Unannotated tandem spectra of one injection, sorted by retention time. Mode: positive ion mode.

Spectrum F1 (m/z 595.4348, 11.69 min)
149.1307 = 22, 185.8853 = 23, 196.1196 = 22, 226.9520 = 64, 239.1806 = 40, 276.1357 = 22, 362.9257 = 45, 367.2213 = 20, 421.3199 = 21, 490.5500 = 25, 494.5741 = 22, 516.5185 = 21, 520.5884 = 21, 533.3942 = 72, 534.3927 = 22, 539.3860 = 999, 540.3845 = 136, 591.4371 = 29, 592.4122 = 61, 592.6440 = 36, 593.3408 = 21, 593.4251 = 58, 593.6094 = 33, 595.4315 = 63

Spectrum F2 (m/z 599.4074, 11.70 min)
226.9506 = 38, 362.9229 = 21, 539.3856 = 999, 540.3882 = 425, 541.3927 = 79, 599.4066 = 333

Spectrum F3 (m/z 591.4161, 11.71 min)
121.1011 = 94, 144.0846 = 84, 216.9191 = 72, 220.1427 = 75, 227.9537 = 72, 229.1121 = 87, 237.1620 = 70, 239.1769 = 69, 272.3091 = 117, 277.1221 = 94, 281.9137 = 96, 293.2436 = 86, 385.1743 = 91, 435.3240 = 87, 456.8402 = 94, 499.3658 = 79, 521.3812 = 142, 521.6105 = 79, 522.3797 = 70, 533.3982 = 165, 534.3926 = 118, 534.4526 = 75, 588.4315 = 72, 589.3811 = 245, 589.4604 = 84, 589.5024 = 75, 589.5555 = 79, 591.4153 = 999

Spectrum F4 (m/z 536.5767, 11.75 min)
158.9635 = 79, 169.1000 = 69, 175.1104 = 86, 201.8721 = 71, 214.2150 = 90, 226.9549 = 111, 254.2907 = 80, 256.2591 = 66, 270.3125 = 203, 276.1620 = 86, 284.2961 = 170, 352.7998 = 93, 398.8636 = 73, 453.7810 = 66, 471.0991 = 79, 475.3544 = 197, 476.3560 = 100, 482.4678 = 66, 489.8050 = 71, 508.5832 = 68, 533.3986 = 144, 533.5427 = 106, 533.8264 = 73, 534.3215 = 77, 534.3976 = 256, 534.5031 = 100, 534.5654 = 80, 536.5768 = 999

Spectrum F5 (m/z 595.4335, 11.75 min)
109.0672 = 25, 119.0857 = 26, 141.9021 = 26, 158.9666 = 31, 226.9501 = 62, 283.2581 = 26, 294.9603 = 28, 315.1979 = 29, 335.2988 = 31, 341.3575 = 27, 362.9313 = 44, 388.8436 = 28, 401.3039 = 27, 456.8380 = 27, 464.5086 = 28, 492.5509 = 55, 493.5417 = 32, 496.8026 = 31, 498.3876 = 25, 538.3198 = 25, 539.3845 = 999, 540.3857 = 60, 554.2474 = 27, 592.4313 = 65, 592.8896 = 25, 593.4258 = 36, 593.6768 = 33, 595.4357 = 255

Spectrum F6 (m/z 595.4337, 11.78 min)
132.0848 = 59, 143.0853 = 64, 158.9662 = 152, 185.8961 = 70, 226.9519 = 122, 230.1043 = 61, 255.2916 = 76, 282.2881 = 64, 311.2894 = 69, 337.2114 = 67, 362.9252 = 151, 369.2302 = 62, 380.2684 = 69, 388.8549 = 85, 390.8552 = 65, 430.9088 = 79, 484.3672 = 64, 492.5496 = 64, 493.5919 = 67, 525.5135 = 85, 539.3857 = 999, 540.3893 = 129, 553.0348 = 69, 563.3798 = 75, 592.4250 = 140, 593.4189 = 107, 593.4717 = 67, 595.4343 = 388

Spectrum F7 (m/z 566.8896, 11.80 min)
135.1144 = 72, 158.9641 = 326, 183.1142 = 88, 209.0698 = 75, 219.0985 = 75, 221.1478 = 68, 226.9502 = 999, 227.9527 = 152, 229.1541 = 84, 282.3218 = 93, 284.2957 = 82, 294.9370 = 247, 295.9387 = 134, 307.3000 = 73, 310.2973 = 81, 313.3268 = 88, 327.2352 = 68, 362.9273 = 421, 405.2808 = 77, 430.9137 = 244, 431.9172 = 116, 467.3396 = 68, 491.3434 = 81, 498.8951 = 68, 520.6742 = 75, 533.3486 = 84, 564.6378 = 73, 565.3552 = 82

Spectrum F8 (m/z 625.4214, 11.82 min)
131.0869 = 40, 226.9541 = 61, 256.1730 = 43, 277.1756 = 46, 282.2778 = 38, 282.3146 = 99, 320.8543 = 41, 345.2405 = 42, 362.9323 = 36, 373.2679 = 38, 399.2610 = 36, 420.7904 = 42, 444.7676 = 46, 472.9583 = 37, 487.4686 = 43, 520.5714 = 73, 558.5663 = 54, 565.3989 = 999, 566.4047 = 610, 566.8007 = 50, 567.4108 = 143, 568.4166 = 84, 621.4288 = 61, 622.4265 = 58, 622.6253 = 37, 622.6908 = 106, 623.4202 = 64, 625.4196 = 468

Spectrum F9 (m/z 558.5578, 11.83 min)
158.9651 = 101, 196.1305 = 91, 200.9512 = 99, 208.1183 = 91, 216.9245 = 101, 226.9532 = 114, 235.1645 = 130, 247.1465 = 96, 275.1606 = 99, 282.3213 = 109, 294.1233 = 159, 299.1899 = 99, 308.9104 = 107, 344.2390 = 94, 352.8968 = 200, 357.9059 = 96, 420.9067 = 91, 471.3452 = 112, 501.3674 = 278, 502.3672 = 88, 517.3732 = 117, 525.3304 = 120, 555.4618 = 112, 555.5762 = 146, 555.8356 = 120, 556.5528 = 107, 558.5577 = 999

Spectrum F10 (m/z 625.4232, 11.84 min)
565.4043 = 999, 566.4058 = 430, 567.4081 = 69, 625.4242 = 320

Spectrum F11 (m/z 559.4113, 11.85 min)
162.9407 = 77, 216.9331 = 103, 218.9281 = 92, 220.9293 = 84, 226.9501 = 77, 247.1346 = 146, 262.1846 = 77, 271.9221 = 114, 308.2469 = 107, 318.0803 = 101, 352.8925 = 97, 362.9056 = 75, 394.8994 = 84, 431.3845 = 101, 481.5337 = 92, 483.5098 = 80, 493.2389 = 82, 501.3677 = 204, 505.7783 = 101, 516.9942 = 77, 525.3454 = 88, 528.5527 = 77, 555.8803 = 92, 556.5325 = 150, 556.8568 = 116, 557.4205 = 159, 557.5192 = 90, 559.4105 = 999

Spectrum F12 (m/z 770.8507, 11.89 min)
90.9819 = 60, 108.0823 = 69, 158.9136 = 71, 158.9635 = 81, 226.8316 = 72, 226.9509 = 999, 227.9510 = 56, 259.1269 = 60, 298.9290 = 72, 307.1506 = 63, 362.9286 = 154, 430.9126 = 238, 431.9452 = 79, 498.8285 = 59, 498.9004 = 237, 499.9041 = 63, 500.9038 = 82, 522.5572 = 65, 566.8900 = 304, 634.8781 = 256, 636.8931 = 90, 702.8644 = 68, 711.4713 = 59, 743.1000 = 82, 764.5313 = 59, 767.5059 = 57, 767.7728 = 68, 769.2825 = 57

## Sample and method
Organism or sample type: Cyanobacteria
Acquired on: maXis
Preparation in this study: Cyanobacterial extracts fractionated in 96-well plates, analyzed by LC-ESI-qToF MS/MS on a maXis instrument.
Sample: method: LC-ESI-qToF MS/MS, maXis
Dataset: Cyanobacteria
MassIVE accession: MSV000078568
